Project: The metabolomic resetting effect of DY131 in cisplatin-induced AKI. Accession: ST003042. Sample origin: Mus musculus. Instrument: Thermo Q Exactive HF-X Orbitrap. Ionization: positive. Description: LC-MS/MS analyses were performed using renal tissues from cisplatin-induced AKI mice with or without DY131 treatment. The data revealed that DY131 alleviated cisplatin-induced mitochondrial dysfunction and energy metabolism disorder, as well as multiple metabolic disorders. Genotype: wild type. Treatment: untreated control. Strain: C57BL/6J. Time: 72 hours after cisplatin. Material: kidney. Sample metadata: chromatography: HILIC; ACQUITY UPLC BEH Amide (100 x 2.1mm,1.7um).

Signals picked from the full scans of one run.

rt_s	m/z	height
26	323.1	1.1e6
26	255.1	1.1e6
26	243.1	6.4e5
28	134.1	3.3e6
31	663.4	4.5e6
31	730.5	1.9e6
31	812.7	1.4e6
31	850.2	1.2e6
31	610.2	1.2e6
31	197.1	1.0e6
31	795.6	9.3e5
31	706.5	9.2e5
31	536.2	8.9e5
31	355.1	7.8e5
31	776.2	7.7e5
31	680.5	7.6e5
31	852.2	7.5e5
31	924.3	7.3e5
31	322.1	4.0e5
31	429.4	1.8e6
31	446.4	1.4e6
31	682.5	1.2e6
31	433.3	1.1e6
31	430.4	1.1e6
31	658.5	1.0e6
31	337.3	6.6e5
31	313.3	6.4e5
31	684.6	5.9e5
31	246.0	5.6e5
32	408.3	8.8e5
33	369.3	6.2e6
33	338.3	3.4e6
33	628.6	1.7e6
33	646.6	1.6e6
33	630.6	9.3e5
33	648.6	8.2e5
33	602.6	4.0e5
34	536.5	8.1e6
34	519.5	5.5e6
34	520.5	5.3e6
34	282.3	3.3e6
34	376.3	2.1e6
34	262.3	1.5e6
34	172.1	1.1e6
34	256.2	8.4e5
34	170.1	5.7e5
34	226.2	5.5e5
34	264.3	5.2e5
34	108.1	3.7e5
35	144.1	2.2e7
35	296.3	2.6e6
35	298.3	2.5e6
35	280.3	1.7e6
35	127.1	1.1e6
35	109.1	6.2e5
35	372.3	5.6e5
35	256.3	5.4e5
35	130.1	5.2e5
35	279.2	5.2e5
36	385.3	1.9e7
36	324.3	9.2e5
37	146.1	9.0e6
37	288.3	5.6e6
37	344.3	3.4e6
37	132.1	2.1e6
37	339.3	2.1e6
37	120.1	1.3e6
37	155.1	1.1e6
37	86.1	1.1e6
37	169.1	1.0e6
37	112.1	8.4e5
37	599.5	4.6e5
38	818.6	1.7e7
38	816.6	8.0e6
38	854.6	1.8e6
38	102.1	1.1e6
38	203.1	4.4e5
39	806.6	1.0e8
39	792.6	8.7e7
39	810.6	1.3e7
39	834.6	1.2e7
39	832.6	7.8e6
39	830.6	5.7e6
39	790.6	5.5e6
39	764.6	3.9e6
39	804.5	2.5e6
39	766.6	2.5e6
39	774.5	2.0e6
39	778.6	1.9e6
39	769.6	1.4e6
39	184.1	1.2e6
40	782.6	3.3e7
40	780.5	2.5e6
40	748.5	1.6e6
40	772.5	7.5e5
40	744.6	4.2e5
40	786.6	3.7e6
40	724.5	8.3e5
40	746.6	4.5e5
43	145.0	1.1e6
44	385.3	5.5e5
48	128.1	7.8e6
48	122.1	1.3e6
48	169.1	9.6e5
49	104.1	3.3e6
49	173.1	5.7e5
50	134.1	1.1e6
51	175.1	9.8e5
52	90.1	2.0e6
52	144.1	8.7e5
55	87.1	6.5e5
56	108.1	6.4e6
56	125.1	1.8e6
58	316.3	7.2e5
58	157.1	6.4e5
59	288.3	3.0e6
60	123.1	6.1e8
60	134.1	9.2e6
60	164.1	4.5e6
60	119.1	2.8e6
60	80.0	1.3e6
60	854.6	7.7e5
61	758.6	1.1e7
61	818.6	8.0e6
61	760.6	6.6e6
61	816.6	3.5e6
61	732.6	1.2e6
61	246.2	8.4e5
62	734.6	4.8e6
62	120.1	1.7e6
62	577.5	1.3e6
62	756.6	8.3e5
62	96.0	6.1e5
63	832.6	4.0e6
64	834.6	6.8e6
64	130.1	2.5e6
64	790.6	2.5e6
64	733.6	5.5e5
65	792.6	4.0e7
65	810.6	6.5e6
65	830.6	2.9e6
65	772.5	7.4e5
65	344.3	6.6e5
65	115.1	4.1e5
66	806.6	4.6e7
66	774.5	1.5e6
66	748.5	1.3e6
66	778.6	6.5e5
68	114.1	4.6e6
69	144.1	7.8e5
71	814.6	4.8e5
71	837.6	4.3e5
76	110.1	5.0e5
78	86.1	7.4e5
80	795.6	7.9e5
80	781.6	5.1e5
81	111.1	6.8e6
82	145.0	1.8e6
82	147.1	1.0e6
82	812.6	9.1e5
82	814.6	5.6e5
84	282.3	1.3e6
84	300.3	1.0e6
86	153.1	1.2e6
87	298.3	5.9e5
87	280.3	6.9e5
88	791.6	7.5e5
90	161.1	8.4e5
90	144.1	4.4e5
91	762.6	4.3e5
93	250.1	4.9e6
93	298.1	4.6e6
95	756.6	4.3e5
96	136.1	1.7e6
99	99.1	5.2e5
107	791.5	4.5e5
108	101.1	4.7e5
111	84.1	4.2e5
113	246.2	8.2e5
113	781.6	5.8e5
113	756.6	5.5e5
113	795.6	4.9e5
116	812.6	8.3e5
119	130.1	2.9e6
127	804.5	3.9e5
128	244.3	5.2e5
128	167.1	3.7e5
129	786.6	3.4e6
129	740.5	1.9e6
129	756.6	9.6e5
130	762.6	9.4e5
130	744.6	4.6e5
130	770.6	3.8e5
131	788.6	8.1e5
134	758.6	1.5e7
135	760.6	7.8e6
142	746.6	6.0e5
144	735.6	4.5e6
144	732.6	1.7e6
146	145.0	8.6e5
